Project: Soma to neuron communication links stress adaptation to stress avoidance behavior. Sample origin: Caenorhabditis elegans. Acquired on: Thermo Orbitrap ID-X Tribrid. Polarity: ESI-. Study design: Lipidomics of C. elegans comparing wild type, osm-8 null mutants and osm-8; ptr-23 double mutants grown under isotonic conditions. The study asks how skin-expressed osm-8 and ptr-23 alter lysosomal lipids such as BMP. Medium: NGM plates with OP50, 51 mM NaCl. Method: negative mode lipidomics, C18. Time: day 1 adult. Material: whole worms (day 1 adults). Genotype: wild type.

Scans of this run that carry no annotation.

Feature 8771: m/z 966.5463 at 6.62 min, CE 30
141.017:100 188.055:5 436.293:6 501.001:6

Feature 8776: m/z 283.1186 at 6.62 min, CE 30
83.050:100

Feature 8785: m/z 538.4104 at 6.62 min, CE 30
99.009:100

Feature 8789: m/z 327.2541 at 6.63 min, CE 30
59.014:29 87.008:16 286.300:16 309.244:31 327.256:100

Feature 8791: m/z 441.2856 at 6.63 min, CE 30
50.831:38 59.014:100 119.386:41 229.839:52

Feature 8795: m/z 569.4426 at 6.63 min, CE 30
87.925:63 134.943:63 363.825:80 527.431:100

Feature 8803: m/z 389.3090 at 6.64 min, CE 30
59.014:100 66.034:6 103.914:7 185.037:6

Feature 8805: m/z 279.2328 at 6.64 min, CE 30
59.147:9 279.234:100

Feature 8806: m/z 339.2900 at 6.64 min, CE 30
55.248:7 84.724:9 106.827:7 232.725:8 261.249:7 339.287:100

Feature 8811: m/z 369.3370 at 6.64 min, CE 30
59.014:62 115.840:24 173.824:30 236.177:29 369.342:100

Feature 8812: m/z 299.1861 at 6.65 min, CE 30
59.014:72 73.030:34 78.946:33 87.009:49 223.169:31 281.213:32 299.189:100

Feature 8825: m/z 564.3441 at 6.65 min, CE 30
62.705:6 126.879:1 324.687:1 564.345:100

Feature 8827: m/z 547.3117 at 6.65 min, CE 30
59.014:100 60.762:42 62.243:47 87.009:46 94.212:45 212.618:42 493.544:46

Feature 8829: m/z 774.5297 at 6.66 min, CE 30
155.106:17 168.818:16 171.104:18 201.206:15 281.248:100 295.227:81 340.367:16 464.313:30 565.482:18 756.521:20

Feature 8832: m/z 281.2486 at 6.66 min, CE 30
281.141:1 281.164:1 281.182:1 281.249:100 281.330:1

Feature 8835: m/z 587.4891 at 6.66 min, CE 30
72.057:86 74.943:100 336.949:83 416.378:90

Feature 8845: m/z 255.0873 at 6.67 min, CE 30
149.819:83 211.135:100

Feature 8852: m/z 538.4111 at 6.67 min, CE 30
99.009:100 100.012:25 101.013:10 146.969:3

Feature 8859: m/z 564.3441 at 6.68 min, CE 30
89.842:94 99.691:100 291.628:100

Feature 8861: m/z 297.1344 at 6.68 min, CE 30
181.757:100

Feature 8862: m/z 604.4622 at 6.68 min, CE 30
274.774:7 395.641:8 604.461:100

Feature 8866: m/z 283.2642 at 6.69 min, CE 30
83.050:1 283.264:100

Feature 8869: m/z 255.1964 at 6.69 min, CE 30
87.008:6 255.197:100

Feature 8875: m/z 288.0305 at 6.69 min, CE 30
59.014:100 203.973:10 227.973:15 228.979:3

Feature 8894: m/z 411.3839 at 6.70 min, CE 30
111.080:9 144.862:7 183.222:9 286.254:8 411.389:100

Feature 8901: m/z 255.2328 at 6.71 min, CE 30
255.124:1 255.161:1 255.197:12 255.232:100 255.260:1

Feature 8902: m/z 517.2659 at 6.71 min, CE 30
91.022:3 159.085:100

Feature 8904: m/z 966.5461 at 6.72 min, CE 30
141.017:100 301.218:4 429.874:3

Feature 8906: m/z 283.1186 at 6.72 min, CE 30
83.050:100

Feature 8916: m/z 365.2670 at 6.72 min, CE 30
59.014:18 130.986:15 283.264:100 365.267:21

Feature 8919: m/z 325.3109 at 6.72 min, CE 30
92.973:9 160.825:10 281.214:11 286.787:10 325.314:100

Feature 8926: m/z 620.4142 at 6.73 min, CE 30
99.009:100 282.173:12 358.130:13 406.412:11 425.974:11 620.414:14

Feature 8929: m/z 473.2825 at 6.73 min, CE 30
59.014:30 70.095:6 87.009:10 143.071:10 473.284:100

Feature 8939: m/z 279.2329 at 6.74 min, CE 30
157.195:8 279.233:100

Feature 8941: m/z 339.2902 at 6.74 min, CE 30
87.009:9 177.206:8 228.849:7 334.278:7 339.286:100

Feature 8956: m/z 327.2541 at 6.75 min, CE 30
59.014:47 113.061:29 218.062:20 219.253:20 309.244:27 327.256:100

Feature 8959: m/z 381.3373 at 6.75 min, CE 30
84.904:11 145.171:18 177.984:11 287.032:12 381.341:100

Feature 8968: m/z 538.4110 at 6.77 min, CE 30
99.009:100

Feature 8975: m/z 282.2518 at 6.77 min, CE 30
50.939:7 84.395:9 248.160:7 282.253:100

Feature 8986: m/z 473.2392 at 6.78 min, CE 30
59.014:100 87.009:26 254.826:15
